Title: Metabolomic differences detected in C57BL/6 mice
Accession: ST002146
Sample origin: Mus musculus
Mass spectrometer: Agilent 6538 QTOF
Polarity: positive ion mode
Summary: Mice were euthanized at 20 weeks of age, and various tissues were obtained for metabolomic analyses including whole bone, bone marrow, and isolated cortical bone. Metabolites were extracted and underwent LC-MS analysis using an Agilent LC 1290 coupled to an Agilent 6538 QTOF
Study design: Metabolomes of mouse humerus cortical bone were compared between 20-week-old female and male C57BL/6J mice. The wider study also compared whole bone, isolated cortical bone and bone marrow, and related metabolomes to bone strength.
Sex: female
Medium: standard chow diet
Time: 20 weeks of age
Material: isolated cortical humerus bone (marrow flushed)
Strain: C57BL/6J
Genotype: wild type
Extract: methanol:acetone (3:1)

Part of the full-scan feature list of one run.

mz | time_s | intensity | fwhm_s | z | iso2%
1208.646 | 248 | 1.4e3 | 14 | - | -
643.906 | 250 | 2.6e3 | 8 | - | -
509.920 | 250 | 2.6e3 | 12 | - | -
719.824 | 250 | 2.2e3 | 11 | - | -
931.731 | 250 | 1.9e3 | 18 | - | -
684.795 | 250 | 1.9e3 | 22 | - | -
872.778 | 250 | 1.7e3 | 25 | - | -
826.721 | 250 | 1.7e3 | 12 | - | -
819.766 | 250 | 1.6e3 | 8 | - | -
437.867 | 250 | 1.6e3 | 16 | - | -
847.759 | 250 | 1.6e3 | 12 | - | -
863.743 | 250 | 1.5e3 | 8 | - | -
999.724 | 250 | 1.5e3 | 10 | - | -
983.740 | 250 | 1.4e3 | 19 | - | -
522.817 | 250 | 1.3e3 | 15 | - | -
1029.674 | 250 | 1.3e3 | 11 | - | -
666.364 | 251 | 2.9e3 | 8 | - | -
567.874 | 251 | 2.4e3 | 11 | - | -
447.879 | 251 | 2.3e3 | 12 | - | -
836.751 | 251 | 2.0e3 | 20 | - | -
810.749 | 251 | 2.0e3 | 20 | - | -
703.855 | 251 | 2.0e3 | 20 | - | -
846.768 | 251 | 1.7e3 | 15 | - | -
964.776 | 251 | 1.6e3 | 19 | - | -
729.852 | 251 | 1.5e3 | 8 | - | -
915.759 | 251 | 1.3e3 | 12 | - | -
624.837 | 252 | 5.7e3 | 5 | - | -
760.812 | 252 | 3.6e3 | 31 | - | -
697.356 | 252 | 3.2e3 | 7 | - | -
713.326 | 252 | 3.1e3 | 11 | - | -
243.936 | 252 | 2.7e3 | 31 | - | -
778.788 | 252 | 2.6e3 | 23 | - | -
787.811 | 252 | 2.3e3 | 14 | - | -
637.875 | 252 | 2.2e3 | 7 | - | -
794.767 | 252 | 2.2e3 | 27 | - | -
904.732 | 252 | 2.2e3 | 33 | - | -
1014.706 | 252 | 2.1e3 | 20 | - | -
861.750 | 252 | 2.0e3 | 12 | - | -
1082.690 | 252 | 2.0e3 | 22 | - | -
616.813 | 252 | 2.0e3 | 12 | - | -
771.836 | 252 | 1.9e3 | 20 | - | -
454.824 | 252 | 1.7e3 | 7 | - | -
982.749 | 252 | 1.6e3 | 20 | - | -
352.897 | 254 | 5.5e3 | 33 | - | -
200.950 | 254 | 5.1e3 | 25 | - | -
208.152 | 254 | 3.6e3 | 27 | - | -
566.880 | 254 | 3.4e3 | 23 | - | -
641.851 | 254 | 3.0e3 | 12 | - | -
635.882 | 254 | 2.7e3 | 11 | 2 | -
664.372 | 254 | 2.6e3 | 10 | - | -
404.912 | 254 | 2.3e3 | 11 | - | -
676.854 | 254 | 2.0e3 | 16 | - | -
1046.659 | 254 | 1.5e3 | 10 | - | -
947.722 | 254 | 1.4e3 | 12 | - | -
430.908 | 255 | 7.0e3 | 22 | - | -
488.867 | 255 | 4.4e3 | 34 | - | -
844.778 | 255 | 4.1e3 | 19 | 1 | 40
158.092 | 255 | 3.1e3 | 42 | - | -
862.752 | 255 | 2.5e3 | 29 | - | -
627.901 | 255 | 2.5e3 | 7 | - | -
852.718 | 255 | 2.3e3 | 37 | - | -
540.878 | 255 | 2.2e3 | 14 | - | -
1122.666 | 255 | 2.0e3 | 20 | - | -
1028.694 | 255 | 1.9e3 | 14 | - | -
1013.705 | 255 | 1.9e3 | 29 | - | -
1140.645 | 255 | 1.8e3 | 22 | - | -
1284.647 | 255 | 1.4e3 | 16 | - | -
174.934 | 257 | 7.1e3 | 25 | - | -
776.790 | 257 | 5.5e3 | 22 | - | -
724.778 | 257 | 5.0e3 | 20 | 1 | -
716.441 | 257 | 4.3e3 | 10 | 2 | -
928.738 | 257 | 3.8e3 | 19 | - | -
834.750 | 257 | 3.3e3 | 34 | 1 | -
912.763 | 257 | 3.1e3 | 20 | 1 | -
766.762 | 257 | 3.0e3 | 31 | - | -
498.891 | 257 | 3.0e3 | 27 | - | -
980.750 | 257 | 2.7e3 | 23 | - | -
634.865 | 257 | 2.5e3 | 16 | - | -
1006.753 | 257 | 2.5e3 | 19 | - | -
896.788 | 257 | 2.3e3 | 20 | - | -
506.838 | 257 | 2.2e3 | 27 | - | -
1002.671 | 257 | 2.2e3 | 16 | - | -
828.802 | 257 | 2.2e3 | 22 | - | -
945.728 | 257 | 2.1e3 | 19 | - | -
888.763 | 257 | 2.0e3 | 27 | - | -
1081.696 | 257 | 1.9e3 | 14 | - | -
1056.680 | 257 | 1.8e3 | 27 | - | -
590.801 | 257 | 1.8e3 | 29 | - | -
294.932 | 257 | 1.7e3 | 14 | - | -
809.750 | 257 | 1.7e3 | 23 | - | -
1055.697 | 257 | 1.7e3 | 14 | - | -
838.824 | 257 | 1.7e3 | 8 | - | -
1030.680 | 257 | 1.6e3 | 31 | - | -
1070.662 | 257 | 1.6e3 | 14 | - | -
468.807 | 257 | 1.6e3 | 15 | - | -
1258.650 | 257 | 1.4e3 | 18 | - | -
572.824 | 258 | 5.6e3 | 25 | - | -
938.765 | 258 | 3.0e3 | 15 | 1 | -
854.805 | 258 | 3.0e3 | 19 | 1 | -
520.815 | 258 | 2.9e3 | 30 | - | -
